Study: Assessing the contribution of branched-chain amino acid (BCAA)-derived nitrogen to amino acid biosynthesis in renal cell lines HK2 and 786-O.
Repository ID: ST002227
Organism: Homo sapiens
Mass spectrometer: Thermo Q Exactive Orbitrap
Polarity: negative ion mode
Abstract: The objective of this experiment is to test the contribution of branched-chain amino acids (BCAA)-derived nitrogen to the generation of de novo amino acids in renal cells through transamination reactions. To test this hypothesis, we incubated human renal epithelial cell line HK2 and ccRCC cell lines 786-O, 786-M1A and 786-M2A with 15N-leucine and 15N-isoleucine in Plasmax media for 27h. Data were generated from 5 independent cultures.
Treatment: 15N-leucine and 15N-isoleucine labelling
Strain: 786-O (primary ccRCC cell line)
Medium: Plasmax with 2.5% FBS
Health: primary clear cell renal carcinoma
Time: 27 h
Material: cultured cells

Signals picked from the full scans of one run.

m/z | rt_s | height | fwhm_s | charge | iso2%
125.899 | 776 | 1.7e5 | 15 | - | -
196.885 | 776 | 1.4e5 | 25 | 1 | -
151.039 | 776 | 1.3e5 | 289 | - | -
142.050 | 776 | 9.8e4 | 33 | - | -
114.936 | 776 | 8.9e4 | 19 | - | -
414.804 | 776 | 7.7e4 | 24 | - | -
75.008 | 776 | 7.0e4 | 18 | - | -
296.819 | 776 | 6.8e4 | 18 | - | -
196.922 | 776 | 6.5e4 | 16 | - | -
354.837 | 777 | 4.3e5 | 33 | - | -
179.055 | 777 | 6.8e4 | 5 | - | -
103.003 | 777 | 6.1e4 | 10 | - | -
140.966 | 777 | 6.0e4 | 11 | - | -
103.999 | 778 | 6.5e5 | 89 | - | -
158.009 | 778 | 8.5e4 | 23 | - | -
214.832 | 778 | 8.2e4 | 36 | - | -
176.943 | 778 | 7.5e4 | 14 | - | -
93.018 | 778 | 6.7e4 | 15 | - | -
159.964 | 778 | 5.1e4 | 6 | - | -
88.988 | 779 | 3.0e5 | 10 | - | -
554.822 | 779 | 1.6e5 | 37 | - | -
219.163 | 779 | 8.5e4 | 47 | - | -
478.826 | 779 | 6.5e4 | 30 | - | -
570.786 | 779 | 5.8e4 | 13 | - | -
85.029 | 781 | 2.2e5 | 79 | - | -
186.964 | 781 | 1.6e5 | 15 | - | -
238.910 | 781 | 1.4e5 | 106 | - | -
358.868 | 781 | 1.2e5 | 61 | - | -
289.067 | 781 | 7.9e4 | 10 | - | -
598.784 | 781 | 5.8e4 | 14 | - | -
472.809 | 781 | 5.5e4 | 41 | - | -
336.886 | 782 | 2.1e5 | 90 | - | -
282.962 | 782 | 2.1e5 | 23 | - | -
236.022 | 782 | 1.1e5 | 10 | - | -
674.779 | 782 | 7.3e4 | 35 | - | -
402.994 | 783 | 3.5e5 | 23 | - | -
480.980 | 783 | 1.1e5 | 22 | - | -
284.910 | 783 | 1.1e5 | 22 | - | -
576.804 | 783 | 9.5e4 | 29 | - | -
456.846 | 784 | 1.1e5 | 47 | - | -
